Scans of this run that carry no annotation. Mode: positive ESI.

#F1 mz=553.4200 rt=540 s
> 179.048 : 22
> 186.962 : 24
> 189.037 : 22
> 216.904 : 29
> 218.919 : 29
> 262.244 : 24
> 267.106 : 30
> 271.085 : 22
> 298.335 : 86
> 301.353 : 26
> 305.158 : 28
> 313.169 : 890
> 314.170 : 157
> 315.174 : 85
> 326.054 : 22
> 383.158 : 22
> 490.975 : 22
> 550.627 : 1000
> 551.244 : 25
> 551.290 : 34
> 551.415 : 39
> 551.631 : 475

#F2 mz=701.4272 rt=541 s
> 123.056 : 67
> 138.882 : 65
> 138.985 : 74
> 181.076 : 80
> 197.061 : 78
> 200.842 : 82
> 211.078 : 67
> 265.203 : 123
> 267.988 : 158
> 284.991 : 143
> 319.174 : 76
> 356.126 : 67
> 369.782 : 87
> 371.107 : 91
> 384.149 : 80
> 459.214 : 69
> 479.338 : 95
> 643.547 : 71
> 644.554 : 76
> 698.493 : 73
> 699.609 : 69
> 701.427 : 1000

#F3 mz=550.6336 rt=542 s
> 123.014 : 24
> 147.053 : 28
> 158.940 : 26
> 184.869 : 36
> 191.042 : 25
> 237.091 : 35
> 247.187 : 26
> 253.063 : 30
> 270.235 : 34
> 277.133 : 31
> 291.142 : 25
> 296.317 : 34
> 298.333 : 224
> 306.909 : 24
> 313.160 : 38
> 319.193 : 27
> 339.158 : 25
> 367.250 : 31
> 381.199 : 41
> 409.176 : 24
> 547.316 : 40
> 550.627 : 1000

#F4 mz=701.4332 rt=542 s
> 96.894 : 19
> 123.018 : 20
> 139.049 : 23
> 206.873 : 26
> 219.078 : 20
> 264.003 : 27
> 271.114 : 21
> 274.922 : 21
> 281.130 : 22
> 290.938 : 21
> 355.061 : 19
> 372.092 : 20
> 387.096 : 21
> 424.953 : 22
> 495.260 : 21
> 530.889 : 33
> 534.986 : 28
> 579.402 : 20
> 644.961 : 24
> 699.333 : 20
> 699.580 : 23
> 701.435 : 1000

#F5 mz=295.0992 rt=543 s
> 82.919 : 282
> 83.031 : 205
> 90.945 : 274
> 123.015 : 564
> 125.034 : 368
> 139.064 : 316
> 153.027 : 205
> 177.065 : 470
> 191.234 : 342
> 195.080 : 1000
> 205.064 : 376
> 223.088 : 385
> 235.092 : 291
> 237.094 : 402
> 248.156 : 351
> 252.985 : 325
> 254.268 : 231
> 255.265 : 248
> 275.145 : 222
> 278.151 : 274
> 293.128 : 376
> 293.171 : 282

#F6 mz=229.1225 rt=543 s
> 83.056 : 354
> 86.067 : 122
> 93.041 : 133
> 102.985 : 232
> 111.059 : 271
> 133.083 : 138
> 148.065 : 1000
> 175.132 : 282
> 177.132 : 182
> 184.870 : 210

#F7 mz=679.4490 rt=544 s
> 82.914 : 153
> 184.868 : 217
> 193.067 : 117
> 201.111 : 139
> 251.043 : 181
> 255.096 : 125
> 263.037 : 131
> 339.321 : 142
> 348.060 : 150
> 383.132 : 206
> 439.197 : 183
> 440.198 : 119
> 475.159 : 117
> 495.262 : 142
> 568.325 : 150
> 623.389 : 270
> 625.403 : 158
> 677.293 : 181
> 677.339 : 139
> 677.447 : 147
> 677.524 : 136
> 679.444 : 1000

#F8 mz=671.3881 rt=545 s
> 112.062 : 86
> 165.889 : 93
> 181.064 : 123
> 224.047 : 93
> 251.110 : 179
> 275.158 : 91
> 293.207 : 84
> 305.200 : 125
> 311.133 : 103
> 317.001 : 97
> 333.820 : 82
> 341.166 : 82
> 348.244 : 84
> 351.166 : 97
> 372.934 : 95
> 380.936 : 93
> 383.252 : 86
> 385.169 : 88
> 399.126 : 103
> 505.129 : 82
> 669.349 : 159
> 671.382 : 1000

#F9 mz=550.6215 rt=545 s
> 111.016 : 21
> 111.052 : 26
> 149.068 : 21
> 206.878 : 21
> 216.079 : 34
> 225.086 : 22
> 249.132 : 28
> 296.328 : 30
> 298.338 : 139
> 299.095 : 21
> 299.349 : 28
> 309.118 : 24
> 327.156 : 23
> 344.758 : 21
> 363.164 : 26
> 433.182 : 23
> 547.307 : 41
> 547.350 : 34
> 548.264 : 30
> 548.637 : 22
> 549.055 : 44
> 550.627 : 1000

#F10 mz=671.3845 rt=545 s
> 80.916 : 115
> 178.104 : 59
> 187.052 : 61
> 190.881 : 59
> 191.008 : 61
> 225.169 : 54
> 284.798 : 87
> 300.095 : 57
> 311.127 : 64
> 335.968 : 64
> 339.209 : 60
> 344.991 : 62
> 345.049 : 60
> 358.194 : 54
> 399.182 : 52
> 456.181 : 51
> 545.057 : 52
> 602.776 : 52
> 669.324 : 52
> 669.484 : 68
> 669.552 : 65
> 671.385 : 1000

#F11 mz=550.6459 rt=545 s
> 97.037 : 162
> 123.018 : 310
> 130.048 : 167
> 139.055 : 190
> 177.049 : 199
> 193.180 : 227
> 212.185 : 222
> 216.901 : 181
> 226.933 : 162
> 267.104 : 329
> 289.149 : 162
> 296.325 : 204
> 296.869 : 218
> 298.334 : 1000
> 299.338 : 454
> 308.010 : 208
> 405.242 : 199
> 454.738 : 190
> 491.280 : 181
> 512.885 : 181
> 531.365 : 199
> 547.363 : 171

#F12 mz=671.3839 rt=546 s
> 123.020 : 35
> 138.043 : 52
> 206.978 : 33
> 223.118 : 40
> 238.936 : 38
> 255.047 : 43
> 279.104 : 52
> 294.237 : 40
> 385.215 : 36
> 385.771 : 42
> 389.188 : 34
> 404.097 : 34
> 425.216 : 46
> 488.891 : 38
> 497.185 : 44
> 502.078 : 45
> 504.938 : 35
> 551.263 : 43
> 669.339 : 76
> 669.420 : 39
> 669.534 : 103
> 671.387 : 1000

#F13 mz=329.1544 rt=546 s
> 82.981 : 337
> 95.012 : 327
> 99.052 : 406
> 123.017 : 327
> 136.943 : 396
> 137.035 : 366
> 157.085 : 436
> 163.054 : 366
> 173.112 : 356
> 190.880 : 346
> 191.051 : 456
> 192.098 : 307
> 195.084 : 327
> 211.081 : 436
> 242.836 : 317
> 253.167 : 416
> 255.118 : 386
> 256.116 : 406
> 268.121 : 426
> 283.139 : 466
> 327.135 : 1000
> 327.167 : 822

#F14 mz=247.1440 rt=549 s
> 80.918 : 56
> 124.062 : 1000
> 125.064 : 96
> 148.064 : 154
> 165.091 : 20
> 189.093 : 26
> 206.123 : 67

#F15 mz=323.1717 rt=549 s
> 82.917 : 1000
> 95.053 : 500
> 106.018 : 583
> 113.104 : 500
> 123.015 : 847
> 139.126 : 514
> 181.109 : 611
> 184.869 : 556
> 191.050 : 486
> 209.065 : 542
> 217.108 : 486
> 223.077 : 695
> 235.114 : 653
> 237.097 : 862
> 251.104 : 639
> 263.073 : 528
> 265.095 : 750
> 265.132 : 570
> 267.101 : 722
> 321.119 : 778
> 321.166 : 862
> 321.218 : 834

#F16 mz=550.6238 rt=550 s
> 80.919 : 73
> 85.001 : 28
> 123.021 : 46
> 124.063 : 28
> 183.042 : 21
> 191.087 : 20
> 194.971 : 32
> 217.143 : 20
> 223.882 : 20
> 226.028 : 20
> 269.147 : 22
> 277.131 : 25
> 279.102 : 33
> 290.245 : 23
> 298.331 : 54
> 299.333 : 31
> 349.158 : 26
> 432.351 : 22
> 493.244 : 25
> 547.275 : 23
> 548.605 : 21
> 550.625 : 1000

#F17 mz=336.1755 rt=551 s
> 83.055 : 479
> 100.047 : 236
> 107.059 : 252
> 111.054 : 265
> 114.064 : 314
> 121.077 : 489
> 128.082 : 501
> 137.111 : 207
> 142.098 : 197
> 149.114 : 259
> 156.117 : 359
> 177.151 : 204
> 184.866 : 188
> 198.979 : 207
> 212.185 : 223
> 226.193 : 307
> 233.212 : 201
> 240.215 : 188
> 277.129 : 201
> 303.294 : 350
> 321.303 : 1000
> 334.126 : 210

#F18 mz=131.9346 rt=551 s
> 103.930 : 137
> 121.942 : 922
> 122.948 : 80
> 131.937 : 1000

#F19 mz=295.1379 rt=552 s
> 90.945 : 103
> 113.046 : 85
> 123.017 : 192
> 123.053 : 80
> 124.019 : 76
> 126.002 : 70
> 149.004 : 103
> 158.942 : 87
> 163.008 : 76
> 166.075 : 89
> 166.148 : 80
> 166.966 : 82
> 181.062 : 171
> 226.935 : 241
> 233.097 : 91
> 235.078 : 70
> 237.096 : 299
> 276.146 : 87
> 280.126 : 70
> 293.126 : 256
> 293.166 : 181
> 295.142 : 1000

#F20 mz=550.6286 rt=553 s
> 80.917 : 18
> 159.818 : 13
> 197.064 : 23
> 216.911 : 16
> 253.089 : 17
> 255.108 : 18
> 256.806 : 16
> 261.065 : 15
> 298.334 : 71
> 299.339 : 23
> 324.096 : 15
> 336.203 : 16
> 363.244 : 12
> 379.168 : 12
> 435.230 : 13
> 473.268 : 15
> 495.243 : 16
> 512.398 : 12
> 547.398 : 15
> 548.359 : 21
> 549.100 : 14
> 550.625 : 1000

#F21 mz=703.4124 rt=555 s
> 164.885 : 77
> 184.872 : 86
> 223.083 : 114
> 226.046 : 60
> 283.900 : 61
> 357.148 : 73
> 367.155 : 87
> 369.186 : 86
> 406.194 : 93
> 412.204 : 82
> 491.362 : 82
> 535.259 : 85
> 551.337 : 82
> 613.293 : 67
> 663.446 : 63
> 671.387 : 1000
> 672.388 : 187
> 673.385 : 227
> 687.597 : 93
> 701.447 : 105
> 701.576 : 140
> 703.412 : 665

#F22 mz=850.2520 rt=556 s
> 216.915 : 200
> 223.048 : 200
> 225.033 : 243
> 266.988 : 274
> 281.037 : 268
> 284.997 : 208
> 285.994 : 119
> 299.055 : 409
> 341.010 : 134
> 355.062 : 1000
> 356.060 : 471
> 357.066 : 177
> 359.019 : 245
> 361.027 : 158
> 371.095 : 393
> 372.110 : 241
> 373.078 : 163
> 429.079 : 222
> 430.077 : 130
> 431.086 : 154
> 445.113 : 370
> 446.118 : 274

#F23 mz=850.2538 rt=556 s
> 123.020 : 150
> 207.014 : 501
> 223.051 : 239
> 225.029 : 316
> 266.987 : 387
> 268.988 : 283
> 281.040 : 202
> 285.002 : 220
> 297.078 : 328
> 299.047 : 628
> 341.010 : 277
> 355.066 : 1000
> 356.058 : 277
> 357.061 : 316
> 359.023 : 164
> 371.095 : 676
> 372.097 : 328
> 429.076 : 328
> 431.074 : 212
> 445.114 : 235
> 447.116 : 208
> 503.097 : 237

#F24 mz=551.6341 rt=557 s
> 137.094 : 47
> 155.085 : 54
> 158.947 : 86
> 163.091 : 49
> 170.946 : 46
> 177.066 : 48
> 184.874 : 71
> 209.057 : 51
> 215.970 : 55
> 230.873 : 50
> 253.999 : 47
> 254.130 : 48
> 254.189 : 49
> 290.169 : 46
> 291.076 : 51
> 298.334 : 189
> 302.971 : 46
> 365.172 : 49
> 548.390 : 48
> 549.278 : 62
> 550.050 : 68
> 551.634 : 1000

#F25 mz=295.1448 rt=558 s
> 97.037 : 434
> 97.072 : 283
> 124.068 : 257
> 135.098 : 415
> 137.112 : 382
> 158.937 : 711
> 177.129 : 296
> 179.050 : 369
> 181.035 : 257
> 181.064 : 579
> 184.872 : 322
> 195.076 : 336
> 226.930 : 428
> 227.934 : 276
> 235.116 : 1000
> 236.111 : 250
> 236.235 : 276
> 237.093 : 704
> 238.095 : 369
> 254.267 : 263
> 265.009 : 336
> 293.158 : 454

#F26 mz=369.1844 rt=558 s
> 80.917 : 206
> 97.073 : 129
> 111.092 : 123
> 123.015 : 399
> 123.061 : 144
> 138.046 : 153
> 144.058 : 147
> 169.077 : 120
> 179.089 : 187
> 181.066 : 209
> 183.039 : 206
> 197.061 : 160
> 209.063 : 203
> 225.043 : 144
> 237.090 : 178
> 267.113 : 187
> 307.114 : 135
> 311.121 : 156
> 356.070 : 129
> 367.129 : 156
> 367.166 : 482
> 369.179 : 1000

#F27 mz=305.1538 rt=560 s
> 80.918 : 1000
> 93.992 : 87
> 115.049 : 70
> 138.882 : 94
> 138.950 : 60
> 162.889 : 77
> 172.999 : 111
> 174.018 : 70
> 187.034 : 77
> 190.880 : 99
> 191.862 : 85
> 199.129 : 60
> 217.070 : 82
> 245.098 : 94
> 246.077 : 101
> 247.047 : 72
> 248.125 : 87
> 249.093 : 70
> 259.128 : 82
> 259.837 : 70
> 287.045 : 77
> 305.153 : 471

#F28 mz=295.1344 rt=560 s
> 90.948 : 220
> 95.017 : 66
> 107.049 : 77
> 123.015 : 192
> 123.056 : 126
> 165.032 : 70
> 173.993 : 93
> 179.049 : 183
> 181.061 : 115
> 195.091 : 68
> 207.012 : 75
> 210.072 : 75
> 222.057 : 79
> 235.119 : 66
> 237.093 : 460
> 254.265 : 95
> 277.212 : 106
> 278.171 : 84
> 279.221 : 119
> 293.125 : 121
> 293.168 : 110
> 295.137 : 1000

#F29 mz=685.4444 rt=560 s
> 124.060 : 661
> 221.102 : 661
> 223.077 : 729
> 305.091 : 695
> 329.161 : 746
> 341.922 : 915
> 351.134 : 847
> 379.170 : 729
> 383.252 : 1000
> 385.159 : 678
> 394.203 : 847
> 413.262 : 813
> 414.947 : 678
> 418.375 : 881
> 423.264 : 780
> 424.192 : 644
> 468.932 : 712
> 479.214 : 695
> 483.304 : 932
> 505.944 : 678
> 682.316 : 949
> 683.332 : 949

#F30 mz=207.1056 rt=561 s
> 80.917 : 160
> 82.916 : 112
> 83.031 : 226
> 84.012 : 123
> 111.091 : 72
> 123.018 : 143
> 124.062 : 272
> 125.063 : 66
> 136.066 : 89
> 144.999 : 95
> 148.067 : 241
> 161.077 : 83
> 164.854 : 106
> 165.092 : 983
> 166.075 : 696
> 189.075 : 235
> 207.108 : 1000

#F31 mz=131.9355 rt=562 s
> 86.067 : 66
> 103.928 : 61
> 121.942 : 1000
> 123.899 : 37
> 131.938 : 537

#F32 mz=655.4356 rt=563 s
> 198.067 : 65
> 199.041 : 54
> 223.080 : 59
> 233.103 : 62
> 249.122 : 61
> 297.146 : 56
> 311.138 : 54
> 337.271 : 61
> 425.229 : 73
> 445.270 : 305
> 446.270 : 67
> 460.288 : 290
> 461.298 : 170
> 503.149 : 61
> 525.264 : 54
> 547.025 : 61
> 619.568 : 59
> 637.567 : 59
> 653.281 : 55
> 653.366 : 132
> 653.530 : 61
> 655.435 : 1000

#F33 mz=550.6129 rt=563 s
> 116.970 : 131
> 137.035 : 152
> 177.081 : 179
> 183.043 : 179
> 184.876 : 128
> 209.060 : 231
> 210.168 : 134
> 225.097 : 146
> 225.868 : 137
> 237.097 : 143
> 239.079 : 198
> 263.112 : 170
> 270.231 : 204
> 291.104 : 128
> 298.330 : 1000
> 355.969 : 140
> 367.202 : 198
> 379.159 : 134
> 383.191 : 149
> 385.116 : 155
> 413.135 : 128
> 548.452 : 243

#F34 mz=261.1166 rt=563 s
> 119.061 : 63
> 141.932 : 48
> 159.021 : 41
> 176.035 : 44
> 203.042 : 38
> 204.014 : 35
> 243.044 : 103
> 261.115 : 1000

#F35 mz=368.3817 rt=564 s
> 80.918 : 81
> 80.998 : 71
> 82.917 : 116
> 97.071 : 73
> 123.018 : 139
> 137.036 : 158
> 148.060 : 81
> 150.049 : 75
> 181.064 : 121
> 200.177 : 81
> 202.104 : 131
> 210.109 : 91
> 237.094 : 89
> 265.112 : 98
> 279.107 : 79
> 311.114 : 71
> 324.079 : 83
> 338.331 : 75
> 353.189 : 71
> 366.189 : 79
> 366.360 : 116
> 368.383 : 1000

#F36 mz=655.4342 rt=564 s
> 82.916 : 34
> 185.869 : 32
> 233.141 : 29
> 305.157 : 27
> 311.140 : 44
> 313.148 : 38
> 320.933 : 32
> 327.121 : 30
> 329.148 : 48
> 367.137 : 32
> 411.256 : 29
> 415.381 : 27
> 417.227 : 33
> 445.270 : 287
> 446.278 : 83
> 460.287 : 327
> 461.292 : 101
> 462.298 : 31
> 653.244 : 51
> 653.344 : 56
> 653.390 : 36
> 655.435 : 1000

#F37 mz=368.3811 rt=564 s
> 80.916 : 78
> 111.016 : 66
> 131.054 : 69
> 138.048 : 78
> 151.122 : 80
> 158.135 : 90
> 179.086 : 71
> 181.064 : 67
> 193.069 : 110
> 235.080 : 108
> 237.096 : 92
> 241.217 : 80
> 255.117 : 69
> 256.057 : 74
> 280.149 : 90
> 284.996 : 62
> 293.126 : 147
> 302.992 : 69
> 307.141 : 98
> 311.170 : 105
> 366.174 : 128
> 368.382 : 1000

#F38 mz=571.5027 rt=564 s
> 174.115 : 125
> 197.052 : 113
> 220.129 : 110
> 226.936 : 201
> 267.054 : 98
> 291.231 : 103
> 301.129 : 95
> 322.227 : 98
> 323.063 : 105
> 329.144 : 133
> 339.123 : 130
> 401.301 : 95
> 455.118 : 105
> 459.252 : 115
> 465.330 : 95
> 508.985 : 98
> 515.284 : 125
> 515.367 : 148
> 569.246 : 98
> 569.331 : 256
> 569.481 : 125
> 571.504 : 1000

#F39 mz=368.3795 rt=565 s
> 79.994 : 43
> 80.918 : 48
> 94.012 : 43
> 105.015 : 39
> 121.037 : 47
> 124.995 : 46
> 134.045 : 48
> 139.053 : 49
> 140.954 : 39
> 181.068 : 69
> 187.090 : 39
> 195.079 : 45
> 195.125 : 44
> 197.072 : 56
> 201.110 : 50
> 203.014 : 43
> 237.100 : 85
> 251.110 : 70
> 313.149 : 84
> 366.175 : 60
> 366.352 : 61
> 368.379 : 1000

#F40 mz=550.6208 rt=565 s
> 123.016 : 25
> 178.032 : 13
> 190.884 : 22
> 192.980 : 13
> 195.080 : 15
> 205.063 : 12
> 291.102 : 19
> 298.332 : 35
> 306.812 : 14
> 322.972 : 17
> 349.132 : 12
> 363.184 : 12
> 365.188 : 14
> 365.779 : 14
> 375.269 : 15
> 405.111 : 12
> 436.922 : 12
> 488.405 : 12
> 512.955 : 12
> 547.502 : 12
> 548.452 : 12
> 550.627 : 1000

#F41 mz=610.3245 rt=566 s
> 80.918 : 697
> 102.985 : 311
> 179.081 : 326
> 181.061 : 447
> 209.103 : 295
> 263.155 : 318
> 265.140 : 318
> 271.110 : 432
> 306.139 : 341
> 335.171 : 356
> 337.153 : 303
> 355.064 : 371
> 357.137 : 303
> 360.825 : 341
> 429.268 : 333
> 443.200 : 409
> 549.503 : 341
> 568.975 : 333
> 607.330 : 1000
> 607.405 : 849
> 607.533 : 492
> 608.332 : 727

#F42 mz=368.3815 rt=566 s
> 123.017 : 204
> 141.032 : 133
> 153.035 : 151
> 176.107 : 186
> 177.067 : 322
> 180.032 : 117
> 180.085 : 115
> 181.063 : 398
> 195.086 : 128
> 197.056 : 107
> 209.069 : 107
> 237.093 : 373
> 255.110 : 230
> 276.222 : 125
> 279.141 : 117
> 293.128 : 153
> 308.157 : 107
> 309.114 : 115
> 311.139 : 125
> 331.329 : 117
> 349.351 : 107
> 368.381 : 1000

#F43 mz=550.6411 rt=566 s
> 80.918 : 254
> 82.915 : 152
> 109.073 : 132
> 123.017 : 129
> 137.033 : 152
> 151.051 : 224
> 179.043 : 231
> 180.049 : 129
> 181.066 : 165
> 191.006 : 181
> 209.062 : 429
> 235.124 : 132
> 263.078 : 129
> 291.192 : 181
> 296.323 : 129
> 297.123 : 132
> 298.336 : 1000
> 323.134 : 129
> 437.256 : 198
> 447.294 : 148
> 464.979 : 145
> 548.616 : 228

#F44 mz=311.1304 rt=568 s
> 93.039 : 154
> 95.058 : 262
> 96.963 : 217
> 123.018 : 221
> 135.930 : 150
> 169.026 : 221
> 174.949 : 162
> 181.062 : 292
> 183.039 : 175
> 195.051 : 171
> 221.100 : 188
> 223.082 : 217
> 228.956 : 179
> 237.097 : 262
> 239.105 : 175
> 241.053 : 175
> 250.129 : 258
> 251.075 : 167
> 251.110 : 150
> 275.150 : 171
> 309.118 : 896
> 309.159 : 1000

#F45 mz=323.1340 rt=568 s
> 103.981 : 84
> 113.033 : 130
> 139.945 : 97
> 175.086 : 128
> 179.084 : 77
> 184.960 : 87
> 191.052 : 87
> 207.029 : 82
> 230.869 : 90
> 233.884 : 87
> 236.116 : 113
> 259.222 : 95
> 263.148 : 92
> 266.058 : 100
> 267.091 : 123
> 267.116 : 95
> 305.164 : 82
> 321.088 : 100
> 321.121 : 143
> 321.153 : 435
> 321.310 : 90
> 323.135 : 1000

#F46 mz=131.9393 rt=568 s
> 86.066 : 32
> 103.928 : 172
> 121.915 : 67
> 121.941 : 766
> 123.940 : 60
> 131.938 : 1000

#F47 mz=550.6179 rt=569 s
> 164.059 : 114
> 165.070 : 129
> 167.052 : 114
> 203.083 : 114
> 251.083 : 173
> 251.230 : 155
> 298.334 : 1000
> 299.337 : 181
> 320.909 : 149
> 322.965 : 228
> 330.215 : 117
> 345.137 : 175
> 381.164 : 123
> 411.958 : 152
> 446.818 : 132
> 464.274 : 146
> 479.235 : 135
> 488.405 : 132
> 492.158 : 123
> 493.373 : 170
> 547.346 : 184
> 548.314 : 140

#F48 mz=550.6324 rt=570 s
> 123.019 : 23
> 134.010 : 14
> 139.016 : 14
> 207.043 : 23
> 217.895 : 14
> 235.124 : 18
> 251.108 : 21
> 264.886 : 17
> 296.321 : 20
> 298.334 : 139
> 299.335 : 14
> 320.111 : 18
> 323.129 : 16
> 381.194 : 15
> 382.941 : 14
> 383.194 : 15
> 450.182 : 16
> 453.135 : 19
> 491.391 : 16
> 547.327 : 18
> 548.285 : 19
> 550.627 : 1000

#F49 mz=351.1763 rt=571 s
> 80.916 : 660
> 82.914 : 353
> 90.947 : 248
> 111.057 : 287
> 123.094 : 307
> 148.917 : 274
> 148.961 : 268
> 158.941 : 327
> 164.052 : 248
> 175.058 : 242
> 181.063 : 399
> 197.058 : 438
> 213.963 : 314
> 216.910 : 425
> 255.044 : 333
> 261.128 : 274
> 262.137 : 307
> 283.107 : 261
> 293.133 : 261
> 349.186 : 1000
> 349.220 : 320
> 349.262 : 706

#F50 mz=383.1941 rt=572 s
> 80.917 : 675
> 121.038 : 192
> 131.047 : 157
> 137.032 : 339
> 138.036 : 179
> 181.067 : 236
> 185.147 : 168
> 191.052 : 163
> 205.031 : 168
> 205.109 : 127
> 209.060 : 146
> 223.076 : 317
> 237.098 : 198
> 253.093 : 228
> 255.106 : 225
> 291.109 : 130
> 311.145 : 276
> 338.333 : 279
> 381.150 : 531
> 381.184 : 1000
> 381.262 : 176
> 383.199 : 713

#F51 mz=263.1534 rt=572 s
> 80.915 : 255
> 99.014 : 418
> 118.949 : 382
> 121.041 : 255
> 123.054 : 300
> 149.087 : 400
> 178.985 : 355
> 205.033 : 318
> 205.119 : 382
> 214.203 : 355
> 219.079 : 573
> 220.028 : 245
> 222.064 : 1000
> 245.158 : 255
> 261.119 : 746

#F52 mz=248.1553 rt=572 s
> 80.917 : 96
> 124.062 : 1000
> 125.065 : 103
> 148.063 : 60
> 165.093 : 62
> 191.011 : 22
> 206.125 : 35
> 248.153 : 25

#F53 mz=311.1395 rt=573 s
> 80.916 : 287
> 83.057 : 362
> 133.071 : 218
> 135.945 : 186
> 137.114 : 197
> 140.880 : 266
> 140.993 : 176
> 153.027 : 208
> 174.980 : 192
> 181.060 : 606
> 221.090 : 181
> 234.162 : 181
> 235.120 : 192
> 237.101 : 553
> 251.084 : 404
> 251.152 : 234
> 268.835 : 208
> 293.179 : 208
> 293.271 : 229
> 309.119 : 1000
> 309.156 : 261
> 309.194 : 234

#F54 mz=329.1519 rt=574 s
> 84.997 : 39
> 90.949 : 98
> 100.998 : 47
> 104.964 : 72
> 123.016 : 88
> 123.053 : 84
> 138.031 : 49
> 158.951 : 58
> 177.114 : 61
> 181.069 : 83
> 197.054 : 88
> 237.092 : 49
> 255.104 : 45
> 257.124 : 62
> 269.081 : 56
> 270.120 : 42
> 273.096 : 115
> 285.082 : 47
> 295.083 : 39
> 327.131 : 182
> 327.154 : 138
> 329.149 : 1000

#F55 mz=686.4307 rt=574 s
> 80.917 : 1000
> 116.972 : 565
> 120.027 : 577
> 123.017 : 812
> 139.049 : 506
> 146.984 : 659
> 216.919 : 542
> 230.092 : 624
> 249.116 : 636
> 287.141 : 483
> 309.167 : 518
> 353.141 : 871
> 383.165 : 588
> 403.175 : 577
> 437.991 : 553
> 460.207 : 494
> 471.402 : 530
> 644.994 : 883
> 683.412 : 565
> 684.361 : 542
> 684.579 : 553
> 684.629 : 612

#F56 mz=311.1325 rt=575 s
> 80.920 : 122
> 82.915 : 90
> 95.020 : 60
> 123.014 : 122
> 139.054 : 114
> 181.062 : 132
> 184.868 : 135
> 209.123 : 62
> 221.060 : 122
> 221.098 : 74
> 224.120 : 72
> 235.143 : 65
> 237.091 : 146
> 250.126 : 69
> 250.168 : 65
> 253.055 : 69
> 253.127 : 172
> 268.253 : 60
> 294.230 : 65
> 309.125 : 428
> 309.189 : 119
> 311.136 : 1000

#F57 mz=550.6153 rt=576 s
> 90.948 : 241
> 123.016 : 103
> 144.999 : 91
> 168.993 : 86
> 192.998 : 98
> 198.044 : 88
> 206.878 : 148
> 209.059 : 112
> 222.085 : 112
> 237.096 : 100
> 238.141 : 93
> 265.090 : 86
> 296.324 : 100
> 298.335 : 1000
> 330.993 : 122
> 373.226 : 98
> 381.051 : 100
> 485.231 : 93
> 547.362 : 189
> 547.409 : 129
> 548.238 : 105
> 548.512 : 129

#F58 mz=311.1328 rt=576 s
> 80.916 : 344
> 82.914 : 211
> 83.030 : 136
> 97.070 : 159
> 111.096 : 136
> 123.015 : 393
> 137.034 : 263
> 181.065 : 341
> 196.048 : 156
> 197.060 : 224
> 225.134 : 227
> 238.100 : 276
> 241.086 : 123
> 242.963 : 130
> 251.069 : 136
> 251.148 : 120
> 253.130 : 192
> 266.173 : 127
> 309.117 : 578
> 309.152 : 360
> 309.193 : 214
> 311.136 : 1000

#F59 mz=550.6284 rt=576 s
> 80.917 : 35
> 82.913 : 25
> 89.031 : 14
> 101.035 : 15
> 127.014 : 14
> 160.995 : 27
> 217.071 : 17
> 266.094 : 15
> 269.121 : 14
> 296.315 : 14
> 297.341 : 15
> 298.335 : 144
> 299.338 : 24
> 300.346 : 14
> 310.146 : 14
> 365.143 : 22
> 375.183 : 20
> 383.268 : 15
> 421.212 : 15
> 486.313 : 14
> 548.286 : 17
> 550.627 : 1000

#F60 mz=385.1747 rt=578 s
> 80.915 : 140
> 82.915 : 148
> 97.074 : 128
> 123.015 : 263
> 137.038 : 424
> 161.071 : 110
> 163.052 : 125
> 190.879 : 118
> 197.061 : 208
> 210.101 : 145
> 216.910 : 218
> 218.900 : 135
> 237.102 : 216
> 251.117 : 150
> 311.106 : 118
> 338.338 : 268
> 383.124 : 233
> 383.164 : 459
> 383.196 : 216
> 383.237 : 178
> 383.269 : 606
> 385.176 : 1000

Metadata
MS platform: maXis
Run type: blank
Title: 20200205 FecalKit LCMS Evaluation
Keywords: fecal, swabs
MassIVE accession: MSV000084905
